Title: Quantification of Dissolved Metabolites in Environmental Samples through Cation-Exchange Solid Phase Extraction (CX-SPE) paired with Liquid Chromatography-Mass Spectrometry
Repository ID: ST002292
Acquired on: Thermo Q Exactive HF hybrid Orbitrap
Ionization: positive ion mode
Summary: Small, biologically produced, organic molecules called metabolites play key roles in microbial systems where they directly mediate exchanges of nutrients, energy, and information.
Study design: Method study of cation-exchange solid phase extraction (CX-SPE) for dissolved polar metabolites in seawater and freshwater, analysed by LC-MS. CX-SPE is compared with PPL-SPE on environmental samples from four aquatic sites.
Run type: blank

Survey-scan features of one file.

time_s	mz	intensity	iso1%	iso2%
696	115.051	1.3e4	-	-
696	261.121	1.3e4	-	-
698	179.065	3.5e4	-	-
698	131.126	1.6e4	-	-
698	370.982	1.5e4	-	-
698	121.966	1.3e4	-	-
701	137.071	1.5e4	-	-
701	160.023	1.3e4	-	-
702	89.060	1.4e4	-	-
702	103.051	1.3e4	-	-
702	102.075	1.2e4	-	-
704	371.092	1.9e4	-	-
705	82.049	1.3e4	-	-
705	68.050	1.2e4	-	-
705	170.097	1.2e4	-	-
706	106.053	4.0e4	-	-
706	208.934	2.7e4	-	-
706	108.081	1.6e4	-	-
706	369.101	1.4e4	-	-
706	304.176	1.3e4	-	-
706	413.266	1.3e4	-	-
707	176.103	2.3e4	-	-
707	134.045	1.3e4	-	-
708	245.079	5.4e4	-	-
708	157.170	2.3e4	-	-
708	387.087	1.5e4	-	-
708	128.071	1.3e4	-	-
709	377.146	4.4e4	-	-
709	372.190	2.1e4	-	-
713	140.143	1.7e4	-	-
713	115.095	1.2e4	-	-
714	360.150	3.3e4	-	-
716	122.060	1.8e4	-	-
716	150.128	1.6e4	-	-
716	137.082	1.5e4	-	-
716	232.912	1.3e4	-	-
716	180.102	1.3e4	-	-
716	152.118	1.2e4	-	-
717	96.056	7.4e4	-	-
717	120.056	4.1e4	-	-
717	126.078	3.5e4	-	-
717	70.041	2.3e4	-	-
717	336.862	2.2e4	-	-
717	106.066	2.1e4	-	-
717	134.071	2.0e4	-	-
717	97.051	2.0e4	-	-
717	148.060	1.8e4	-	-
717	160.023	1.7e4	-	-
717	120.081	1.7e4	-	-
717	98.097	1.7e4	-	-
718	130.098	1.7e4	-	-
719	144.081	2.0e4	-	-
719	182.078	1.6e4	-	-
719	108.081	1.4e4	-	-
719	217.107	1.3e4	-	-
719	121.966	1.3e4	-	-
720	311.945	1.7e4	-	-
721	276.895	1.8e4	-	-
721	261.121	1.5e4	-	-
721	137.107	1.3e4	-	-
721	86.097	1.3e4	-	-
722	105.045	6.9e4	-	-
722	230.916	3.5e4	-	-
722	209.154	1.8e4	-	-
722	447.347	1.6e4	-	-
722	131.126	1.5e4	-	-
722	318.900	1.3e4	-	-
723	365.106	6.3e4	-	-
723	401.888	1.5e4	-	-
723	135.067	1.5e4	-	-
723	136.076	1.4e4	-	-
724	106.053	3.8e4	-	-
726	89.060	1.3e4	-	-
727	378.863	2.0e4	-	-
727	399.891	1.6e4	-	-
727	158.118	1.5e4	-	-
727	422.869	1.4e4	-	-
727	97.065	1.4e4	-	-
728	218.936	7.0e4	-	-
728	300.885	5.9e4	-	-
728	338.870	2.1e4	-	-
728	233.112	1.5e4	-	-
728	158.097	1.5e4	-	-
728	181.170	1.2e4	-	-
729	294.952	7.8e4	-	-
729	209.043	7.0e4	-	-
729	587.249	3.4e4	-	-
729	356.881	2.8e4	-	-
729	213.094	2.6e4	-	-
729	141.066	1.4e4	-	-
729	352.260	1.3e4	-	-
729	180.109	1.3e4	-	-
730	105.045	6.5e4	-	-
730	170.097	1.4e4	-	-
731	140.959	6.1e4	-	-
731	400.888	4.3e4	-	-
731	304.900	1.4e4	-	-
731	302.305	1.4e4	-	-
732	134.097	1.3e4	-	-
732	358.844	1.3e4	-	-
